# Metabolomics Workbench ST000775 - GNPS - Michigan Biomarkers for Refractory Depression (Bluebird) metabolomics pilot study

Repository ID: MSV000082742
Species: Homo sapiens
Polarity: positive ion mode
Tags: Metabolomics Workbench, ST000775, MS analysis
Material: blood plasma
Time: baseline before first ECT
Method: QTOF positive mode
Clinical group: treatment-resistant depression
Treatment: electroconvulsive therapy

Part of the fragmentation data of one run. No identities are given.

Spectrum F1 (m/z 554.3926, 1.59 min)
104.1083: 3 / 184.0741: 21 / 313.2732: 1 / 478.3289: 8 / 496.3402: 100 / 554.3915: 10

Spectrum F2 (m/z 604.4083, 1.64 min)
104.1075: 2 / 184.0729: 10 / 528.3439: 6 / 546.3546: 100 / 587.4144: 1 / 604.4161: 15

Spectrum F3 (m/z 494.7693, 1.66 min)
59.0663: 5 / 104.1055: 15 / 165.9727: 11 / 184.0740: 100 / 195.0477: 12 / 217.0201: 17 / 229.0057: 31 / 375.1723: 40 /
375.1907: 23 / 435.1516: 31 / 435.1839: 37 / 458.3759: 13 / 459.3320: 38 / 477.2002: 83 / 477.3644: 6

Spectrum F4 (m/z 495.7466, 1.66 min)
60.0827: 1 / 86.0978: 5 / 104.1073: 22 / 125.0007: 6 / 166.0633: 3 / 184.0730: 100 / 258.1115: 3 / 313.2734: 6 /
419.2570: 2 / 478.3297: 35

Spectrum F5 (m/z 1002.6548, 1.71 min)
104.1086: 2 / 184.0761: 2 / 459.2519: 1 / 478.3200: 1 / 496.3380: 14 / 497.3275: 1 / 507.3324: 1 / 510.3394: 2 /
510.3578: 1 / 518.3232: 9 / 534.2970: 4 / 599.4477: 1 / 754.9844: 1 / 755.0123: 1 / 991.6622: 24 / 991.7344: 1 /
992.6812: 2 / 1002.6584: 100

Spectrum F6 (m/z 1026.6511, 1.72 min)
459.2469: 30 / 496.3411: 19 / 518.3094: 59 / 518.3348: 100 / 519.3279: 27 / 522.3411: 11 / 534.2770: 28 / 544.3241: 32 /
728.3182: 25 / 772.5189: 11 / 772.5530: 36 / 832.1620: 17 / 832.1857: 55 / 832.2162: 23 / 922.6168: 10 / 1013.6103: 29 /
1013.6550: 53 / 1026.6478: 97

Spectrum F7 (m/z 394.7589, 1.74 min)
89.0611: 20 / 104.1088: 12 / 112.9906: 21 / 184.0746: 41 / 195.1204: 25 / 195.1296: 22 / 240.0948: 24 / 240.1236: 14 /
251.0063: 26 / 293.1826: 100 / 294.1809: 15 / 295.1937: 56 / 313.1949: 12 / 364.6595: 42 / 377.2732: 23 / 377.2970: 13 /
377.3255: 67 / 394.7551: 77

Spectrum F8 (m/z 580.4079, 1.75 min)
104.1076: 2 / 184.0736: 18 / 504.3461: 6 / 522.3546: 100 / 580.4067: 15

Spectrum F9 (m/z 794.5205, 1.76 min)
104.1081: 2 / 184.0703: 5 / 437.1855: 4 / 437.2049: 18 / 459.2505: 28 / 481.2541: 1 / 496.3239: 3 / 496.3338: 3 /
496.3454: 3 / 518.3200: 85 / 523.3903: 1 / 540.3021: 8 / 544.3293: 2 / 598.1600: 2 / 734.3123: 13 / 734.4352: 2 /
762.9780: 2 / 794.5155: 100

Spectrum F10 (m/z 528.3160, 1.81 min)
59.0624: 1 / 104.1083: 4 / 161.0200: 1 / 313.2539: 1 / 339.2924: 1 / 356.2971: 2 / 387.2891: 15 / 425.2625: 2 /
457.2027: 1 / 469.2891: 16 / 478.3298: 2 / 487.2164: 1 / 493.3937: 1 / 498.7804: 1 / 504.3450: 2 / 510.2992: 8 /
511.4070: 1 / 528.3198: 100

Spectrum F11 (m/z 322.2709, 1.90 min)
97.9919: 10 / 98.9737: 10 / 104.9922: 11 / 116.9672: 8 / 158.0504: 22 / 262.9792: 100 / 281.1806: 23 / 287.2418: 18 /
305.2537: 24

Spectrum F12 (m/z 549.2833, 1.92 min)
59.0630: 100 / 125.0035: 8 / 184.0743: 64 / 185.0775: 16 / 195.0377: 20 / 355.2755: 8 / 355.3001: 13 / 429.0172: 6 /
435.1750: 16 / 489.2297: 11 / 489.2471: 7 / 489.3425: 10 / 490.2333: 29 / 490.2639: 8 / 493.2197: 8 / 513.2518: 7 /
531.3735: 25 / 531.4512: 9

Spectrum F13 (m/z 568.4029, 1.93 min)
86.0981: 1 / 104.1092: 2 / 184.0741: 27 / 492.3434: 3 / 509.2678: 3 / 510.3540: 100 / 515.4171: 1 / 523.3599: 1 /
568.4080: 16

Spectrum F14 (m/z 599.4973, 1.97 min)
59.0623: 2 / 318.1812: 1 / 319.1945: 100 / 337.2049: 10

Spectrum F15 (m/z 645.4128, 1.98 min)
253.0922: 43 / 305.2198: 38 / 365.1693: 43 / 451.2766: 21 / 485.2844: 20 / 541.2391: 22 / 584.2728: 18 / 585.2830: 100 /
585.3254: 23 / 585.3638: 22 / 585.3840: 30 / 585.4335: 40 / 585.4531: 42 / 586.2902: 30 / 609.3230: 54 / 610.3472: 26 /
613.4484: 88 / 643.3419: 31

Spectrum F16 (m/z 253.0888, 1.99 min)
59.0629: 39 / 88.9378: 3 / 114.9514: 3 / 116.9682: 66 / 134.9783: 6 / 152.9894: 3 / 195.0369: 100 / 253.0918: 10

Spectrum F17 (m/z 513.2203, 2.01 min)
104.1064: 3 / 148.8882: 3 / 184.0705: 9 / 185.0778: 6 / 186.0759: 5 / 187.0784: 2 / 195.0415: 2 / 232.9850: 21 /
250.9893: 5 / 319.1970: 10 / 319.2328: 4 / 393.1705: 4 / 432.3826: 3 / 453.1604: 5 / 457.1544: 72 / 495.3533: 10 /
496.4091: 4 / 513.2215: 100

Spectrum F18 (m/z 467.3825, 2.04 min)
59.0624: 27 / 191.1431: 2 / 207.1629: 2 / 217.0229: 3 / 279.2239: 7 / 302.2560: 2 / 325.2022: 3 / 367.0408: 2 /
386.3519: 3 / 386.3685: 1 / 404.3615: 37 / 413.3458: 2 / 414.3470: 18 / 414.3822: 2 / 432.3520: 25 / 450.3645: 10 /
450.3869: 4 / 467.3845: 100

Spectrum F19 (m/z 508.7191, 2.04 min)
55.0548: 1 / 83.0869: 15 / 86.0955: 4 / 100.1141: 100 / 104.1068: 9 / 184.0758: 12 / 207.1700: 7 / 251.1972: 7 /
251.2178: 5 / 323.1052: 4 / 335.2703: 8 / 379.1761: 12 / 409.3313: 2 / 435.2288: 21 / 473.3630: 10 / 491.2752: 3 /
491.2884: 8 / 491.3854: 20

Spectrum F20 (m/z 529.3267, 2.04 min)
104.1059: 11 / 217.0087: 7 / 301.9849: 4 / 309.2112: 4 / 319.1938: 9 / 335.1217: 12 / 335.2224: 19 / 335.2421: 5 /
341.2141: 4 / 469.2512: 7 / 473.1156: 14 / 489.2337: 5 / 492.3300: 13 / 492.3632: 10 / 499.7890: 4 / 499.8028: 6 /
527.6407: 7 / 529.3265: 100

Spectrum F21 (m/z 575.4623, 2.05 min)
59.0623: 25 / 100.1096: 10 / 195.0386: 30 / 381.1741: 8 / 433.2109: 8 / 435.1695: 8 / 443.3629: 8 / 493.3543: 18 /
513.2203: 21 / 515.2236: 30 / 515.3647: 9 / 533.3349: 19 / 533.3782: 12 / 539.4551: 19 / 557.4464: 77 / 557.4792: 7 /
573.5635: 10 / 575.4549: 100

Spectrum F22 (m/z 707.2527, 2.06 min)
232.9786: 4 / 232.9953: 4 / 324.9070: 9 / 342.9186: 2 / 427.0120: 91 / 427.0631: 2 / 445.0170: 15 / 457.1519: 18 /
457.1955: 2 / 473.2647: 2 / 511.3604: 3 / 512.3636: 5 / 513.2038: 10 / 513.2241: 10 / 513.3689: 12 / 620.1819: 2 /
648.3502: 2 / 707.2587: 100

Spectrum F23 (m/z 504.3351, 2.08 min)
100.1139: 9 / 104.1061: 10 / 195.0357: 14 / 196.0509: 8 / 359.0857: 11 / 383.9816: 6 / 406.3037: 3 / 431.1284: 3 /
443.9915: 19 / 445.2569: 100 / 445.2787: 81 / 459.2096: 13 / 469.3313: 10 / 487.1871: 16

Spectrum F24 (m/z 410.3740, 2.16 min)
59.0631: 47 / 71.0877: 4 / 113.1336: 3 / 115.0784: 5 / 121.0257: 2 / 133.0864: 2 / 149.0238: 61 / 167.0319: 5 /
261.1457: 6 / 279.1558: 2 / 347.3048: 3 / 352.3210: 2 / 375.2271: 2 / 375.2443: 4 / 393.2273: 19 / 393.3094: 2 /
393.3243: 2 / 410.3741: 100

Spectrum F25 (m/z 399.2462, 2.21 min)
59.0628: 6 / 71.0905: 3 / 180.9772: 3 / 199.0718: 22 / 205.1376: 3 / 217.0163: 5 / 256.9640: 48 / 274.9788: 5 /
279.0258: 8 / 297.0084: 3 / 297.0449: 3 / 297.9444: 4 / 299.1642: 35 / 338.9676: 72 / 356.9605: 5 / 381.3027: 4 /
382.3424: 3 / 399.2514: 100

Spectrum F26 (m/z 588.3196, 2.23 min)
83.0862: 1 / 100.1129: 18 / 244.9966: 1 / 321.0324: 1 / 377.0912: 5 / 433.1528: 39 / 489.2158: 1 / 532.2566: 1 /
571.4312: 1 / 588.3214: 100

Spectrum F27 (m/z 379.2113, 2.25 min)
59.0674: 16 / 100.1157: 12 / 101.0633: 12 / 105.0345: 15 / 149.0226: 60 / 195.0516: 10 / 214.9557: 51 / 217.0136: 76 /
232.0712: 36 / 250.0815: 37 / 256.9626: 44 / 274.9115: 16 / 279.0958: 16 / 280.0962: 22 / 319.1929: 100 / 323.0518: 9 /
337.2110: 9 / 379.2144: 30

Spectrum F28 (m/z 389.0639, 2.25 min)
116.9684: 27 / 134.9795: 4 / 152.9898: 2 / 195.0363: 100 / 371.0559: 20 / 389.0620: 8

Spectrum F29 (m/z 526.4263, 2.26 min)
87.1032: 5 / 89.0623: 3 / 124.9990: 4 / 133.0876: 9 / 177.1108: 5 / 184.0734: 100 / 185.0785: 40 / 186.0782: 29 /
321.0142: 6 / 327.2029: 29 / 343.2923: 3 / 406.1776: 5 / 406.2061: 5 / 508.3473: 3 / 508.3716: 6 / 509.1738: 15 /
509.4025: 24 / 526.4316: 59

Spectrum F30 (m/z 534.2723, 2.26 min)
147.0195: 2 / 147.1103: 2 / 244.9978: 5 / 313.2333: 1 / 321.0340: 19 / 377.0944: 20 / 397.0451: 5 / 433.1558: 100 /
474.2766: 15 / 517.2894: 6 / 534.2725: 100

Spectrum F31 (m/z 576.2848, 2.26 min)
88.0769: 14 / 244.9989: 3 / 246.2619: 2 / 279.2340: 2 / 319.1823: 3 / 374.3336: 2 / 377.0934: 7 / 377.1171: 2 /
433.1531: 34 / 455.1860: 2 / 489.2271: 3 / 516.1912: 6 / 518.3611: 3 / 531.2774: 1 / 540.4626: 2 / 558.4396: 2 /
559.4280: 3 / 576.2892: 100

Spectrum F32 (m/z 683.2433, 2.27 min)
116.9683: 9 / 134.9815: 2 / 195.0354: 93 / 232.9826: 2 / 324.9091: 6 / 427.0121: 43 / 427.2159: 2 / 445.0258: 8 /
489.2328: 1 / 489.3483: 2 / 598.2933: 1 / 623.3479: 3 / 623.4053: 1 / 623.4340: 3 / 683.2473: 100

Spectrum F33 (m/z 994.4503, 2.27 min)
321.0318: 7 / 377.0914: 25 / 377.1204: 2 / 433.1547: 33 / 489.2160: 100 / 506.2147: 6 / 506.2439: 34 / 506.2831: 3 /
546.3599: 3 / 865.2490: 2 / 865.2937: 4 / 898.3262: 2 / 921.3488: 7 / 921.3812: 3 / 921.4050: 5 / 977.3683: 4 /
977.4291: 17 / 994.4580: 58

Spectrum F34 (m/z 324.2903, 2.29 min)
162.9733: 15 / 237.0759: 8 / 307.2163: 9 / 307.2608: 23 / 324.2884: 100

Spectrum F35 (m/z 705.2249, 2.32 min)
184.0740: 2 / 217.0172: 39 / 217.0404: 2 / 254.9705: 4 / 332.1207: 3 / 393.0406: 1 / 448.9904: 28 / 455.1418: 18 /
511.1965: 100 / 511.2339: 2 / 511.3300: 1 / 585.2826: 3 / 664.3481: 1 / 664.3736: 4 / 705.2307: 66

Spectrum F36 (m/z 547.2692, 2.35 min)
59.0624: 12 / 146.9819: 11 / 232.9834: 17 / 250.9933: 5 / 324.8988: 8 / 324.9197: 5 / 341.3092: 6 / 342.3109: 15 /
427.0124: 100 / 445.0132: 8 / 487.0322: 36 / 487.2521: 6 / 487.2919: 16 / 487.3206: 5 / 488.2804: 70 / 489.2245: 21 /
529.4269: 7 / 547.2713: 73

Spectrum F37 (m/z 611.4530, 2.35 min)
277.2113: 3 / 279.2329: 6 / 280.2359: 4 / 295.1937: 100 / 313.2066: 18 / 355.2274: 8 / 373.2372: 3 / 417.1660: 2 /
489.2267: 2 / 490.2217: 2 / 491.2350: 4 / 524.3882: 3 / 551.4322: 69 / 558.4581: 10 / 569.4338: 4 / 576.4337: 3 /
576.4717: 19 / 594.4812: 18

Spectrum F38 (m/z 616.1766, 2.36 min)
300.1943: 1 / 336.2197: 2 / 337.2353: 3 / 338.2448: 2 / 359.1366: 1 / 496.2064: 1 / 498.1487: 2 / 498.2740: 1 /
556.2709: 1 / 556.3342: 1 / 556.4241: 1 / 557.1586: 12 / 581.4888: 1 / 598.4501: 2 / 599.4482: 2 / 616.1726: 100

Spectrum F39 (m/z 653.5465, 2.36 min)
59.0633: 11 / 295.1977: 3 / 296.1947: 3 / 296.2086: 1 / 313.2026: 1 / 313.2250: 1 / 459.2037: 1 / 515.3934: 1 /
551.4297: 1 / 552.4365: 10 / 570.4417: 1 / 593.1985: 1 / 595.4225: 1 / 612.4581: 1 / 612.4860: 1 / 617.4845: 1 /
636.4155: 1 / 653.5408: 100

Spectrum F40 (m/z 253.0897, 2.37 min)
59.0628: 38 / 88.9384: 3 / 92.9321: 1 / 114.9524: 2 / 116.9683: 77 / 134.9785: 7 / 152.9901: 3 / 192.9988: 1 /
195.0362: 100 / 253.0900: 10

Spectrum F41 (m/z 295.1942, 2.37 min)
56.9691: 2 / 71.9515: 1 / 114.9502: 1 / 116.9677: 19 / 117.9722: 3 / 134.9760: 2 / 134.9862: 2 / 148.8809: 1 /
153.0862: 1 / 195.0358: 32 / 196.0407: 15 / 197.0868: 1 / 217.0526: 1 / 225.1157: 2 / 237.0828: 18 / 277.2234: 3 /
278.1828: 1 / 295.1945: 100

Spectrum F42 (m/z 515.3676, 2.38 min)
198.1333: 6 / 217.0130: 11 / 247.1658: 19 / 259.0685: 7 / 265.1794: 24 / 273.1920: 13 / 291.1860: 12 / 321.2386: 17 /
411.1631: 41 / 411.1815: 21 / 429.1777: 4 / 453.1750: 4 / 455.2022: 4 / 515.3726: 100

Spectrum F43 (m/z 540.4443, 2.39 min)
89.0611: 13 / 133.0838: 11 / 177.1044: 6 / 195.0454: 8 / 315.3190: 7 / 327.2043: 75 / 469.4193: 6 / 482.3639: 6 /
487.3945: 7 / 487.4320: 7 / 505.4120: 28 / 505.4278: 61 / 505.4568: 13 / 523.3419: 7 / 523.4029: 9 / 523.4307: 22 /
523.4492: 44 / 540.4495: 100

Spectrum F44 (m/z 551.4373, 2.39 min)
59.0635: 12 / 184.0716: 11 / 184.0796: 14 / 185.0731: 11 / 295.1946: 100 / 313.2040: 28 / 357.2108: 9 / 431.1857: 8 /
451.2377: 6 / 453.1750: 8 / 471.3730: 6 / 491.2031: 6 / 491.2266: 16 / 491.2454: 18 / 509.2371: 16 / 533.3643: 9 /
533.4556: 11 / 551.4387: 100

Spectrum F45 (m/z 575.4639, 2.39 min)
195.0345: 26 / 261.2281: 16 / 287.2402: 59 / 319.1812: 18 / 389.3294: 20 / 389.3572: 20 / 411.1538: 13 / 411.1816: 70 /
411.1991: 15 / 453.1939: 37 / 455.1818: 88 / 475.3694: 22 / 487.2816: 22 / 515.2216: 34 / 517.3683: 11 / 539.4211: 29 /
557.4612: 56 / 575.4641: 100

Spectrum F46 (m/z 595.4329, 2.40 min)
279.2296: 6 / 401.1922: 67 / 403.3521: 5 / 405.3811: 10 / 417.3517: 5 / 435.3372: 8 / 453.1837: 10 / 515.4103: 5 /
535.1860: 33 / 541.4487: 5 / 542.4645: 13 / 559.4693: 30 / 560.4622: 20 / 577.4727: 31 / 577.4966: 19 / 578.4774: 6 /
578.5040: 9 / 595.4355: 100

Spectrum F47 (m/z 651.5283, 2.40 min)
59.0626: 12 / 124.9968: 1 / 184.0721: 44 / 185.0750: 7 / 217.0287: 1 / 301.1683: 3 / 395.0941: 2 / 457.2478: 11 /
457.3064: 4 / 457.3366: 5 / 489.2209: 5 / 591.2612: 7 / 591.4362: 3 / 593.4819: 4 / 651.5284: 100

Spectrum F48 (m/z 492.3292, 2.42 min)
86.0972: 4 / 100.1137: 10 / 163.0203: 4 / 251.0464: 19 / 251.0634: 5 / 251.2022: 4 / 307.1095: 28 / 363.1720: 87 /
363.1936: 5 / 369.0209: 5 / 411.0945: 5 / 419.2336: 50 / 439.3607: 19 / 457.3429: 5 / 457.3695: 4 / 475.3020: 100 /
475.3785: 19 / 475.4018: 10

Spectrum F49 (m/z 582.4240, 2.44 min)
104.1081: 4 / 184.0739: 12 / 506.3610: 6 / 524.3721: 100 / 582.4252: 12

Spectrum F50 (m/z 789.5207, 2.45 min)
116.9737: 3 / 195.0356: 100 / 217.0207: 6 / 401.1938: 30 / 401.2182: 6 / 487.2867: 4 / 524.3822: 5 / 546.3423: 6 /
546.3749: 3 / 595.1968: 4 / 595.2301: 9 / 595.4276: 31 / 595.4532: 14 / 727.3124: 5 / 729.3726: 4 / 771.2576: 3 /
771.5123: 5 / 789.5190: 94

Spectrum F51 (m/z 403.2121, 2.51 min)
59.0632: 1 / 195.0365: 1 / 209.0803: 1 / 312.2188: 1 / 321.2106: 14 / 339.2224: 2 / 343.2015: 27 / 345.2130: 1 /
362.2318: 1 / 385.3454: 1 / 385.9732: 1 / 386.3356: 1 / 403.2132: 100

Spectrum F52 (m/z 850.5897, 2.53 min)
104.1080: 1 / 465.2366: 15 / 487.2795: 13 / 509.2564: 1 / 544.5934: 1 / 546.3538: 54 / 547.3505: 1 / 568.3337: 6 /
656.4587: 1 / 667.4597: 2 / 730.4200: 1 / 791.4493: 3 / 847.8332: 1 / 850.5902: 100

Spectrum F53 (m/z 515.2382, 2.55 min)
146.8784: 1 / 148.8873: 3 / 232.9827: 20 / 247.1694: 1 / 250.9961: 3 / 251.0144: 2 / 265.1809: 2 / 273.1787: 1 /
321.2115: 6 / 321.2393: 1 / 395.1346: 1 / 395.2614: 1 / 455.1444: 2 / 455.1620: 1 / 457.1016: 1 / 462.3988: 1 /
513.5972: 2 / 515.2390: 100

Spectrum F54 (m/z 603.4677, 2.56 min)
321.2105: 100 / 339.2211: 12 / 603.4643: 61

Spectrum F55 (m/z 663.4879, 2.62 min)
184.0706: 1 / 195.0394: 1 / 320.1948: 2 / 321.2104: 100 / 322.2139: 3 / 339.2201: 13 / 380.2455: 3 / 381.2377: 9 /
439.2084: 2 / 495.2616: 3 / 551.3218: 4 / 603.4648: 88 / 603.8164: 1 / 607.3753: 2 / 607.4041: 1

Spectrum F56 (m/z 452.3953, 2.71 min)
85.1029: 2 / 89.0603: 11 / 111.1183: 3 / 133.0849: 23 / 151.1042: 2 / 177.1136: 2 / 239.1484: 41 / 329.3124: 3 /
329.3201: 5 / 392.2276: 2 / 417.2315: 1 / 417.3237: 12 / 417.3474: 5 / 434.3824: 2 / 435.3454: 15 / 435.3676: 93 /
435.4302: 5 / 452.3911: 100

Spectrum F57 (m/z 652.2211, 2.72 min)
59.0658: 20 / 184.0733: 100 / 184.0948: 12 / 309.2166: 46 / 355.0690: 65 / 626.0736: 87 / 635.2750: 98

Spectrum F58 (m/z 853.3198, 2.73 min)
217.0179: 26 / 637.3019: 1 / 655.3545: 1 / 659.2868: 55 / 660.2845: 1 / 735.2813: 1 / 793.2115: 2 / 793.2456: 1 /
793.2952: 1 / 795.3016: 3 / 853.3079: 100

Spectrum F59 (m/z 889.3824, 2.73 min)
59.0629: 7 / 195.0364: 34 / 253.0901: 100 / 253.8435: 1 / 659.2695: 3 / 695.3611: 24 / 831.3535: 4 / 889.3819: 21

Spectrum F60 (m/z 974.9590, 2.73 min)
337.0175: 2 / 393.0854: 1 / 525.1687: 3 / 581.2407: 18 / 583.2521: 2 / 635.2776: 1 / 637.3001: 100 / 638.3110: 8 /
639.3114: 8 / 640.3190: 2 / 641.2996: 3 / 654.3332: 14 / 654.3780: 1 / 656.3538: 1 / 659.2819: 86 / 660.2942: 2 /
966.4457: 3 / 974.9599: 40

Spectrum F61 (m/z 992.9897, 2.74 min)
59.0644: 3 / 525.1808: 3 / 581.2371: 14 / 637.3071: 100 / 638.2661: 2 / 638.3017: 3 / 638.3356: 1 / 654.3166: 13 /
654.3569: 3 / 659.2609: 2 / 659.2783: 2 / 693.6370: 1 / 695.3539: 64 / 695.4124: 3 / 696.3679: 3 / 696.4099: 1 /
992.9957: 2

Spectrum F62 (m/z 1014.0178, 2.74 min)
100.1142: 4 / 525.1732: 3 / 581.2300: 11 / 581.2543: 6 / 582.2360: 8 / 637.3051: 100 / 638.3059: 41 / 654.3312: 27 /
654.3782: 1 / 655.3115: 2 / 655.3332: 4 / 695.3593: 10 / 696.3513: 7 / 736.4120: 74 / 737.4114: 47 / 975.4284: 9 /
1010.7166: 1 / 1014.0207: 19

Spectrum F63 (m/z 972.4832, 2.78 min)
525.1833: 3 / 581.2415: 16 / 637.3029: 100 / 638.3068: 3 / 654.3297: 22 / 972.4783: 14

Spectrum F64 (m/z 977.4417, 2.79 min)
341.1028: 6 / 341.2645: 2 / 341.3597: 5 / 659.2849: 88 / 659.3167: 15 / 660.2861: 12 / 661.2816: 3 / 677.2971: 2 /
696.3587: 9 / 696.4008: 2 / 707.2697: 4 / 855.2660: 5 / 871.3594: 5 / 915.3572: 5 / 915.4640: 9 / 917.2574: 4 /
933.5827: 3 / 977.4313: 100

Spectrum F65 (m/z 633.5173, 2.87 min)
59.0629: 16 / 195.0329: 1 / 335.1835: 1 / 353.1966: 4 / 355.2111: 1 / 433.1550: 1 / 498.1525: 1 / 527.8331: 1 /
534.3559: 1 / 537.3354: 1 / 560.1463: 1 / 570.3589: 1 / 571.1846: 2 / 573.1463: 1 / 616.1810: 7 / 616.4969: 1 /
618.1566: 1 / 633.5212: 100

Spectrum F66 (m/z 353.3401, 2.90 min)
59.0624: 8 / 69.0754: 5 / 71.0809: 3 / 98.9805: 1 / 146.8715: 34 / 148.8867: 40 / 195.0415: 2 / 232.9789: 100 /
233.0017: 7 / 250.9961: 19 / 293.0069: 93 / 295.1963: 2 / 311.0087: 21 / 353.3367: 31

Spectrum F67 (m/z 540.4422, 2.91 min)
89.0602: 11 / 133.0855: 16 / 177.1070: 5 / 184.0761: 5 / 186.0769: 5 / 195.0492: 6 / 221.1366: 5 / 327.1971: 28 /
327.2158: 5 / 375.3359: 4 / 405.3413: 10 / 451.3950: 6 / 469.4055: 28 / 487.4250: 17 / 505.4195: 49 / 523.1545: 4 /
523.4218: 45 / 540.4424: 100

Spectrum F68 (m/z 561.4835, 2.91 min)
104.1073: 2 / 195.0306: 3 / 417.3646: 7 / 423.0959: 7 / 502.2892: 6 / 502.3053: 39 / 525.4521: 8 / 543.4799: 5 /
561.4882: 100

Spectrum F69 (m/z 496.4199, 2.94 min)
89.0601: 8 / 104.1093: 5 / 124.9986: 3 / 133.0861: 13 / 177.1098: 7 / 184.0737: 43 / 239.1479: 3 / 283.1753: 62 /
313.2741: 4 / 355.3088: 3 / 374.9806: 2 / 443.3864: 10 / 461.3675: 5 / 461.3960: 10 / 478.3303: 19 / 479.3426: 2 /
479.3979: 27 / 496.4204: 100

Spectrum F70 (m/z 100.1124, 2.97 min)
53.0398: 4 / 54.8944: 2 / 55.0572: 100 / 67.0507: 1 / 83.0877: 80 / 83.1183: 1 / 100.1144: 54

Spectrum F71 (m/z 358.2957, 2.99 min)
87.0447: 7 / 152.0603: 3 / 165.0729: 4 / 196.9149: 4 / 212.2399: 4 / 214.9498: 2 / 228.0839: 2 / 229.0322: 5 /
256.9647: 28 / 265.0670: 4 / 298.2708: 8 / 298.2889: 3 / 316.2817: 2 / 316.9862: 2 / 340.3535: 2 / 341.0945: 100 /
341.1826: 4 / 358.2969: 68

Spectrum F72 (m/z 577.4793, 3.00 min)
121.1005: 3 / 195.0354: 10 / 261.2147: 6 / 305.2456: 3 / 332.8517: 2 / 336.1815: 2 / 391.3521: 2 / 391.3638: 7 /
401.3503: 2 / 405.3645: 5 / 419.3814: 5 / 434.1570: 5 / 435.3393: 2 / 463.3719: 4 / 467.1454: 14 / 541.4541: 13 /
559.4808: 65 / 577.4814: 100

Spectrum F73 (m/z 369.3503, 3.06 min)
59.0646: 4 / 93.0731: 2 / 100.1127: 5 / 161.1266: 14 / 251.0598: 6 / 287.2631: 9 / 327.0667: 13 / 352.1846: 17 /
369.3462: 100

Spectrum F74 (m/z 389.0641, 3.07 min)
116.9682: 30 / 134.9782: 4 / 152.9894: 2 / 195.0356: 100 / 329.0099: 1 / 371.0553: 21 / 389.0675: 10
